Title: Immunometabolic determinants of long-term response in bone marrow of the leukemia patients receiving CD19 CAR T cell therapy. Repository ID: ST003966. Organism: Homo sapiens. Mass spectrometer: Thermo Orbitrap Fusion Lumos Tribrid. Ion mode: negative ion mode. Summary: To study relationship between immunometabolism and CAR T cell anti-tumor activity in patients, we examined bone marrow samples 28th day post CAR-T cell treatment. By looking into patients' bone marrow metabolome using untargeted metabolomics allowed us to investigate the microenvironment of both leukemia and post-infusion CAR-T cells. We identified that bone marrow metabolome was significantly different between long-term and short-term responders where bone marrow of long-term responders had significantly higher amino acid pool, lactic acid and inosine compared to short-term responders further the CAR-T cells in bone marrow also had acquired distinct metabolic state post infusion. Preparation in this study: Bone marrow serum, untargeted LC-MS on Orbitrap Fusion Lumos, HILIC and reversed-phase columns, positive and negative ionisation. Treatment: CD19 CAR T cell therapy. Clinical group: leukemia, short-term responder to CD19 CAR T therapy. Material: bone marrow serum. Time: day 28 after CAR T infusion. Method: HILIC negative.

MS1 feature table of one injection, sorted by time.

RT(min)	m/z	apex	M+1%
8.91	292.9459	1.0e5	-
8.91	267.0721	1.0e5	-
8.91	253.0500	9.9e4	-
8.91	310.9022	9.6e4	-
8.91	328.0276	8.7e4	-
8.91	311.0000	8.4e4	-
8.92	195.0508	8.0e5	6
8.92	270.0031	4.4e5	9
8.92	117.0193	3.0e5	-
8.92	228.9966	1.9e5	-
8.92	210.9315	1.6e5	-
8.92	331.1138	1.5e5	13
8.93	165.0405	1.2e5	-
8.93	341.9661	1.1e5	-
8.94	168.0278	1.0e6	5
8.94	250.0309	5.5e5	-
8.94	228.0490	3.9e5	7
8.94	323.0974	2.6e5	-
8.94	138.9707	2.4e5	-
8.94	338.0666	2.2e5	-
8.95	357.0354	1.5e5	-
8.95	351.0146	1.1e5	21
8.95	147.0428	1.1e5	-
8.96	363.9819	2.5e5	-
8.96	239.0344	2.3e5	-
8.96	168.9812	2.0e5	-
8.96	353.0103	1.8e5	-
8.96	259.0572	9.3e4	-
8.96	299.9426	8.8e4	-
8.96	103.0037	7.9e4	-
8.96	193.0241	7.0e4	-
8.98	207.0146	7.0e5	7
8.98	75.0087	4.1e5	-
8.98	275.0079	2.5e5	-
8.98	158.9254	2.4e5	-
8.98	88.9881	1.8e5	-
8.98	436.8284	8.0e4	-
8.98	191.0674	7.6e4	-
8.98	80.9632	7.0e4	-
8.99	210.9625	3.8e5	-
8.99	414.8464	3.2e5	-
8.99	278.9497	2.4e5	-
8.99	160.0616	1.7e5	-
8.99	390.9006	1.5e5	-
8.99	178.9402	9.8e4	-
8.99	512.8235	8.2e4	-
9.00	198.9178	1.0e6	-
9.00	412.8827	6.8e5	-
9.00	334.8799	5.7e5	5
9.00	236.9028	4.8e5	-
9.00	196.8948	3.6e5	-
9.00	296.8949	1.8e5	-
9.00	432.9775	1.0e5	19
9.00	299.9854	9.7e4	-
9.00	510.8597	7.6e4	-
9.01	254.9133	9.6e5	-
9.01	434.8646	3.1e5	-
9.01	318.8768	2.3e5	-
9.01	532.8419	1.1e5	-
9.02	336.8875	7.9e5	-
9.02	178.9727	4.1e5	-
9.02	456.8466	1.4e5	-
9.02	252.0391	1.2e5	-
9.02	355.0883	9.9e4	-
9.02	174.9470	5.0e5	-
9.02	174.0521	4.6e5	-
9.02	279.0721	3.7e5	-
9.02	114.0276	2.0e5	-
9.02	215.0672	1.3e5	-
9.02	298.9316	9.8e4	-
9.02	259.0224	8.6e4	-
9.02	307.9589	7.0e4	-
9.03	111.0088	3.6e5	-
9.03	113.0213	1.6e5	-
9.03	265.0565	7.1e4	-
9.04	88.0404	3.6e5	-
9.04	115.0036	3.2e5	-
9.04	463.9541	3.1e5	-
9.04	389.0607	2.8e5	-
9.04	300.0491	2.1e5	10
9.04	194.0386	2.0e5	-
9.04	539.9491	1.9e5	-
9.04	472.9562	1.6e5	-
9.04	428.0443	1.6e5	-
9.04	561.9316	1.3e5	-
9.04	251.9891	1.2e5	-
9.04	230.0072	1.1e5	-
9.04	247.0935	9.5e4	-
9.04	203.0309	8.7e4	-
9.04	273.0728	8.0e4	-
9.04	191.0277	7.4e4	-
9.05	229.0119	6.7e5	-
9.05	374.9789	3.0e5	-
9.05	376.9758	1.7e5	-
9.05	378.9744	9.4e4	-
9.05	450.9739	8.8e4	-
9.05	339.2011	7.2e4	-
9.06	311.1688	1.8e5	-
9.07	171.0663	1.5e5	-
9.07	297.1528	7.0e4	-
